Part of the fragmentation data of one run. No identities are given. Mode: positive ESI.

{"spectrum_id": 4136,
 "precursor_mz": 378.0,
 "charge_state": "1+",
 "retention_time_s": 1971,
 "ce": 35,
 "mzs": [310.0,309.2,311.0,308.0],
 "intensities": [100,28,12,5]}

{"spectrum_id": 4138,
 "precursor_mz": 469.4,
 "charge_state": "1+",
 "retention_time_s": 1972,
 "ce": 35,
 "mzs": [450.3,451.2,307.1,425.2,235.2,452.0,424.3,422.9,289.1,448.0,433.1,458.6,449.5,426.2,427.1,422.0,453.2,387.1,292.2,447.1,380.2,394.9],
 "intensities": [100,48,34,31,25,21,19,19,18,17,15,14,13,13,12,11,11,11,10,10,9,8]}

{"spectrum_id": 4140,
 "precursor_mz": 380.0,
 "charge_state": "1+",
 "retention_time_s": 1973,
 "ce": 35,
 "mzs": [311.9,310.9,310.0,312.9],
 "intensities": [100,41,21,13]}

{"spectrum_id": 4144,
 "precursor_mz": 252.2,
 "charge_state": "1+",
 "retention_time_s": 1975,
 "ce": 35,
 "mzs": [207.1,208.3,211.0],
 "intensities": [100,10,6]}

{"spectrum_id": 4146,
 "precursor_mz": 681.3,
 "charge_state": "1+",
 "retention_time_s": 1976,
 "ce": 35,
 "mzs": [663.2,645.1,337.0,319.2,631.0,301.2,664.3],
 "intensities": [100,59,20,16,12,11,5]}

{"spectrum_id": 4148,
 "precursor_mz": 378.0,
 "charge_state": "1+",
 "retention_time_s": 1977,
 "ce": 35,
 "mzs": [309.9,309.0,310.9,308.0],
 "intensities": [100,17,12,4]}

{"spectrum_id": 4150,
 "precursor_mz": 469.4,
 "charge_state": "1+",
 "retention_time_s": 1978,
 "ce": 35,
 "mzs": [292.2,450.2,451.1,291.1,307.1,293.1,356.2,422.1,452.1,381.1,448.1,426.9,433.0,423.0,424.2,184.2,425.3,457.1,449.3,334.2,459.0,432.1],
 "intensities": [100,80,61,55,47,23,22,19,18,18,17,17,15,15,15,14,14,14,13,12,11,11]}

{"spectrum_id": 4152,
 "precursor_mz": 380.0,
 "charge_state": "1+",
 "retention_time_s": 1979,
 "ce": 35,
 "mzs": [312.0,311.0,310.0,313.1,360.0],
 "intensities": [100,42,14,12,6]}

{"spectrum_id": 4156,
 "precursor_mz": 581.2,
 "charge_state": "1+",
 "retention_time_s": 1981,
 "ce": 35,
 "mzs": [449.0,450.1,303.1,435.0],
 "intensities": [100,11,10,8]}

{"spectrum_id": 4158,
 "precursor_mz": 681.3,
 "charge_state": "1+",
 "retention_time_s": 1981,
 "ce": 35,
 "mzs": [663.1,645.1,337.0,319.2,664.2,301.2,631.0,646.2],
 "intensities": [100,62,23,18,15,13,13,6]}

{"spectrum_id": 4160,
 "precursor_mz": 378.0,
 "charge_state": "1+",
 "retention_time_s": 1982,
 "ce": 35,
 "mzs": [309.9,309.2,311.0,307.9],
 "intensities": [100,23,14,5]}

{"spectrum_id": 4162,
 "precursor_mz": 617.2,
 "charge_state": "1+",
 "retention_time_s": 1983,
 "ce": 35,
 "mzs": [471.1,472.1],
 "intensities": [100,25]}

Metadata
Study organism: Lotus japonicus
Acquired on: LTQ-FT (Thermo Fisher Scientific)
Run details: tissue: stem; organism: Lotus japonicus; ecotype: B-129
Data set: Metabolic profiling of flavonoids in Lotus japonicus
